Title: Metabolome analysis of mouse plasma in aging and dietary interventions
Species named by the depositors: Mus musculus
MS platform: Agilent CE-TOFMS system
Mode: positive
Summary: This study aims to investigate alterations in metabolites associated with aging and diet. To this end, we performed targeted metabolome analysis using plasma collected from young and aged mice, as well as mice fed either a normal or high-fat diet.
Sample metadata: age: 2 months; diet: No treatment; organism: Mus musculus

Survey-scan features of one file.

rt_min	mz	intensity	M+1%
14.55	67.285	2.6e3	-
14.56	67.546	2.4e3	-
14.57	66.479	5.3e3	-
14.57	64.928	2.3e3	-
14.58	84.963	2.7e3	-
14.59	116.996	5.2e3	-
14.61	66.465	5.5e3	-
14.61	64.961	2.2e3	-
14.65	64.016	2.9e3	-
14.67	97.172	3.7e3	-
14.69	135.028	3.7e3	-
14.70	65.907	1.0e4	-
14.70	68.076	2.8e3	-
14.70	87.081	2.3e3	-
14.75	161.054	4.0e3	-
14.75	201.112	2.4e3	-
14.75	267.228	2.3e3	-
14.77	68.023	3.9e3	-
14.79	162.991	4.3e3	-
14.79	84.963	3.1e3	-
14.79	164.985	2.5e3	-
14.80	116.986	4.8e3	-
14.80	117.010	2.9e3	-
14.80	297.239	2.9e3	-
14.81	66.889	3.5e3	-
14.84	107.069	3.9e3	-
14.84	67.380	2.4e3	-
14.85	66.785	3.7e3	-
14.85	67.021	3.2e3	-
14.86	55.037	9.8e3	-
14.86	66.766	3.9e3	-
14.87	153.035	7.1e3	-
14.89	197.224	2.7e3	-
14.90	129.029	1.1e4	-
14.90	67.404	2.4e3	-
14.91	147.041	7.2e3	-
14.91	66.441	5.4e3	-
14.93	66.804	4.0e3	-
14.93	64.914	2.3e3	-
14.94	65.911	1.0e4	-
14.94	66.936	3.1e3	-
14.95	129.033	9.5e3	-
14.95	67.583	2.3e3	-
14.97	311.254	4.7e3	-
14.97	216.197	4.2e3	-
14.97	116.986	4.0e3	-
14.97	251.079	2.4e3	-
14.98	66.521	5.2e3	-
14.98	165.015	2.7e3	-
15.01	223.108	2.3e3	-
15.03	153.032	7.2e3	-
15.04	297.239	2.8e3	-
15.05	87.080	2.7e3	-
15.06	104.071	5.8e3	-
15.06	107.073	3.5e3	-
15.06	67.342	2.5e3	-
15.08	97.172	3.5e3	-
15.08	117.009	2.8e3	-
15.08	251.073	2.4e3	-
15.09	66.000	9.2e3	-
15.09	203.078	2.5e3	-
15.10	244.097	3.3e3	-
15.14	66.234	8.1e3	-
15.14	425.213	6.3e3	-
15.14	162.996	3.5e3	-
15.15	129.029	1.1e4	-
15.15	66.493	5.2e3	-
15.15	68.017	4.0e3	-
15.16	288.254	6.1e3	26
15.17	66.296	6.6e3	-
15.18	129.033	9.0e3	-
15.18	202.182	2.6e3	-
15.19	66.230	8.0e3	-
15.19	385.291	2.6e3	-
15.20	165.063	9.0e3	-
15.20	162.991	5.9e3	-
15.20	182.038	2.6e3	-
15.20	195.025	2.3e3	-
15.21	153.035	7.6e3	-
15.21	116.996	5.1e3	-
15.21	135.028	3.8e3	-
15.21	107.072	3.4e3	-
15.21	165.007	2.5e3	-
15.23	66.408	5.9e3	-
15.23	84.077	2.4e3	-
15.23	201.112	2.3e3	-
15.24	267.228	2.4e3	-
15.24	201.117	2.3e3	-
15.25	66.343	6.3e3	-
15.25	87.080	2.7e3	-
15.25	203.084	2.7e3	-
15.25	183.211	2.5e3	-
15.28	162.995	3.1e3	-
15.30	66.898	3.6e3	-
15.30	251.073	2.7e3	-
15.31	66.029	8.8e3	-
15.31	66.922	3.4e3	-
15.33	65.921	9.9e3	-
15.35	116.986	8.4e3	-
15.35	162.990	6.1e3	-
15.35	84.961	3.8e3	-
15.35	67.002	3.1e3	-
15.35	137.032	2.9e3	-
15.35	165.015	2.4e3	-
15.38	66.700	4.3e3	-
15.39	67.484	2.4e3	-
15.40	67.025	3.1e3	-
15.41	64.905	2.3e3	-
15.43	66.385	6.0e3	-
15.44	68.022	4.0e3	-
15.44	223.095	2.4e3	-
15.45	68.997	5.8e3	-
15.45	97.211	2.4e3	-
15.46	64.018	2.9e3	-
15.47	107.073	3.6e3	-
15.48	66.019	8.8e3	-
15.48	425.219	6.7e3	-
15.48	161.059	3.9e3	-
15.48	67.333	2.6e3	-
15.49	66.653	4.5e3	-
15.49	66.813	3.6e3	-
15.50	65.921	9.9e3	-
15.50	68.072	2.6e3	-
15.53	66.719	4.0e3	-
15.54	67.219	2.8e3	-
15.55	165.015	2.3e3	-
15.57	97.172	3.7e3	-
15.57	67.025	3.2e3	-
15.57	60.045	2.3e3	-
15.58	246.210	3.8e3	-
15.58	240.145	2.8e3	-
15.59	93.050	4.1e3	-
15.65	66.484	5.2e3	-
15.65	162.995	3.5e3	-
15.66	116.986	4.3e3	-
15.66	297.245	2.5e3	-
15.68	140.071	3.2e3	-
15.69	252.180	7.4e3	-
15.69	72.081	6.4e3	-
15.70	107.069	3.7e3	-
15.71	67.418	2.4e3	-
15.71	51.106	2.3e3	-
15.73	116.986	5.0e3	-
15.73	117.010	2.8e3	-
15.74	66.253	7.4e3	-
15.76	67.025	3.3e3	-
15.79	129.033	9.1e3	-
15.79	66.474	5.4e3	-
15.79	69.000	4.8e3	-
15.79	68.076	2.3e3	-
15.80	267.228	2.5e3	-
15.81	66.230	8.6e3	-
15.85	66.207	1.2e4	-
15.85	93.054	3.9e3	-
15.86	107.073	3.4e3	-
15.87	129.029	1.0e4	-
15.89	93.050	4.4e3	-
15.89	83.149	2.5e3	-
15.89	67.484	2.3e3	-
15.90	258.209	3.6e3	-
15.90	385.291	2.9e3	-
15.91	68.020	4.2e3	-
15.91	67.314	2.5e3	-
15.93	297.245	2.3e3	-
15.94	67.351	2.6e3	-
15.95	137.032	2.5e3	-
15.95	165.015	2.5e3	-
15.95	164.985	2.3e3	-
15.96	67.219	3.0e3	-
15.97	183.211	2.4e3	-
15.97	197.229	2.4e3	-
15.98	65.832	1.1e4	-
15.98	162.990	4.0e3	-
15.99	153.035	7.0e3	-
15.99	67.399	2.3e3	-
16.00	266.199	3.2e3	-
16.01	65.982	8.8e3	-
16.01	68.072	2.5e3	-
16.01	267.228	2.3e3	-
16.03	69.000	5.1e3	-
16.03	67.025	3.1e3	-
16.03	83.035	2.2e3	-
16.06	66.625	4.4e3	-
16.07	66.029	8.8e3	-
16.09	130.086	7.3e3	-
16.10	425.212	6.0e3	-
16.10	316.287	3.0e3	-
16.11	67.162	3.9e3	-
16.13	129.033	9.0e3	-
16.13	107.069	3.5e3	-
16.15	162.990	4.1e3	-
16.15	101.009	2.3e3	-
16.17	116.996	5.2e3	-
16.17	266.199	4.4e3	-
16.17	86.098	3.3e3	-
16.20	66.955	3.3e3	-
16.23	87.080	2.7e3	-
16.26	182.033	3.1e3	-
16.27	66.761	3.9e3	-
16.28	68.023	4.0e3	-
